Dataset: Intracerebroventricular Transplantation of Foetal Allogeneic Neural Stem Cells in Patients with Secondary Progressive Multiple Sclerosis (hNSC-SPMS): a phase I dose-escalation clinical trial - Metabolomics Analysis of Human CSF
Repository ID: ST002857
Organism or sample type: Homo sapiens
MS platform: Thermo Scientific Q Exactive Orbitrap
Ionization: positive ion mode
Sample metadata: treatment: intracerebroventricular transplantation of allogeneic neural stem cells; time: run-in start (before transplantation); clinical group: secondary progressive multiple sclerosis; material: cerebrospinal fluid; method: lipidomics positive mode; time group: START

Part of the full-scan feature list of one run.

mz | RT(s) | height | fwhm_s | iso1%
144.102 | 12 | 2.8e5 | 7 | -
714.614 | 12 | 2.5e5 | 7 | -
160.133 | 12 | 2.4e5 | 7 | -
151.048 | 12 | 2.4e5 | 9 | -
414.728 | 13 | 2.8e5 | 7 | -
352.775 | 13 | 2.6e5 | 10 | -
320.858 | 13 | 2.4e5 | 10 | -
356.968 | 13 | 1.8e5 | 9 | -
502.747 | 14 | 2.7e5 | 10 | -
294.816 | 14 | 2.6e5 | 11 | -
434.804 | 14 | 2.5e5 | 7 | -
411.094 | 14 | 1.6e5 | 22 | -
690.570 | 16 | 2.3e5 | 7 | -
296.839 | 16 | 1.8e5 | 6 | -
704.745 | 17 | 3.0e5 | 7 | -
564.585 | 17 | 2.9e5 | 7 | -
792.623 | 17 | 2.8e5 | 7 | -
710.620 | 17 | 2.7e5 | 7 | -
252.917 | 17 | 2.7e5 | 7 | -
876.622 | 17 | 2.6e5 | 6 | -
796.619 | 17 | 2.6e5 | 6 | -
448.840 | 17 | 2.6e5 | 7 | -
568.662 | 17 | 2.6e5 | 7 | -
412.756 | 17 | 2.5e5 | 9 | -
556.885 | 17 | 2.4e5 | 7 | -
508.796 | 17 | 2.4e5 | 7 | -
392.879 | 17 | 2.3e5 | 6 | -
506.825 | 17 | 2.3e5 | 12 | -
924.713 | 17 | 2.2e5 | 7 | -
532.841 | 17 | 2.2e5 | 6 | -
214.836 | 17 | 2.2e5 | 7 | -
212.839 | 17 | 2.1e5 | 7 | -
820.662 | 17 | 2.1e5 | 6 | -
494.760 | 17 | 2.1e5 | 7 | -
424.796 | 17 | 1.6e5 | 7 | -
474.882 | 18 | 3.0e5 | 9 | -
946.760 | 18 | 2.8e5 | 6 | -
518.804 | 18 | 2.8e5 | 9 | -
542.849 | 18 | 2.8e5 | 10 | -
414.926 | 18 | 2.7e5 | 7 | -
498.926 | 18 | 2.7e5 | 10 | -
890.798 | 18 | 2.6e5 | 9 | -
646.786 | 18 | 2.4e5 | 7 | -
318.861 | 18 | 2.4e5 | 10 | -
600.807 | 18 | 2.4e5 | 9 | -
578.932 | 18 | 2.2e5 | 9 | -
554.888 | 18 | 2.2e5 | 7 | -
922.715 | 18 | 2.1e5 | 7 | -
165.014 | 18 | 2.0e5 | 14 | -
222.972 | 18 | 1.8e5 | 7 | -
413.005 | 18 | 1.6e5 | 12 | -
774.881 | 19 | 3.1e5 | 9 | -
832.840 | 19 | 3.0e5 | 9 | -
460.820 | 19 | 3.0e5 | 10 | -
910.849 | 19 | 2.9e5 | 9 | -
540.852 | 19 | 2.5e5 | 11 | -
606.797 | 19 | 2.5e5 | 10 | -
970.804 | 19 | 2.5e5 | 7 | -
162.050 | 19 | 2.5e5 | 11 | -
207.015 | 19 | 2.4e5 | 7 | -
329.019 | 19 | 2.4e5 | 11 | -
886.804 | 19 | 2.4e5 | 7 | -
602.977 | 19 | 2.4e5 | 10 | -
584.750 | 19 | 2.3e5 | 10 | -
666.753 | 19 | 2.2e5 | 9 | -
402.887 | 19 | 2.1e5 | 10 | -
624.852 | 19 | 2.1e5 | 9 | -
482.867 | 19 | 2.0e5 | 9 | -
217.006 | 19 | 2.0e5 | 11 | -
528.789 | 19 | 1.8e5 | 12 | -
381.012 | 19 | 1.8e5 | 7 | -
484.864 | 19 | 1.8e5 | 9 | -
312.988 | 19 | 1.7e5 | 11 | -
404.858 | 19 | 1.7e5 | 10 | -
586.747 | 19 | 1.7e5 | 10 | -
690.798 | 20 | 3.0e5 | 10 | -
934.892 | 20 | 2.9e5 | 9 | -
936.890 | 20 | 2.9e5 | 9 | -
772.802 | 20 | 2.8e5 | 10 | -
384.832 | 20 | 2.7e5 | 12 | -
876.850 | 20 | 2.7e5 | 5 | -
709.023 | 20 | 2.3e5 | 5 | -
442.791 | 20 | 2.3e5 | 10 | -
566.893 | 20 | 2.3e5 | 11 | -
530.957 | 20 | 2.2e5 | 5 | -
452.986 | 20 | 2.2e5 | 6 | -
510.946 | 20 | 1.9e5 | 9 | -
552.833 | 20 | 1.4e5 | 5 | -
924.941 | 22 | 3.1e5 | 5 | -
368.946 | 22 | 3.1e5 | 6 | -
616.992 | 22 | 2.9e5 | 5 | -
900.896 | 22 | 2.9e5 | 5 | -
426.931 | 22 | 2.8e5 | 10 | -
805.042 | 22 | 2.7e5 | 6 | -
450.949 | 22 | 2.7e5 | 6 | -
386.829 | 22 | 2.7e5 | 12 | -
752.943 | 22 | 2.5e5 | 4 | -
948.983 | 22 | 2.3e5 | 9 | -
322.970 | 22 | 2.2e5 | 5 | -
698.995 | 22 | 2.1e5 | 5 | -
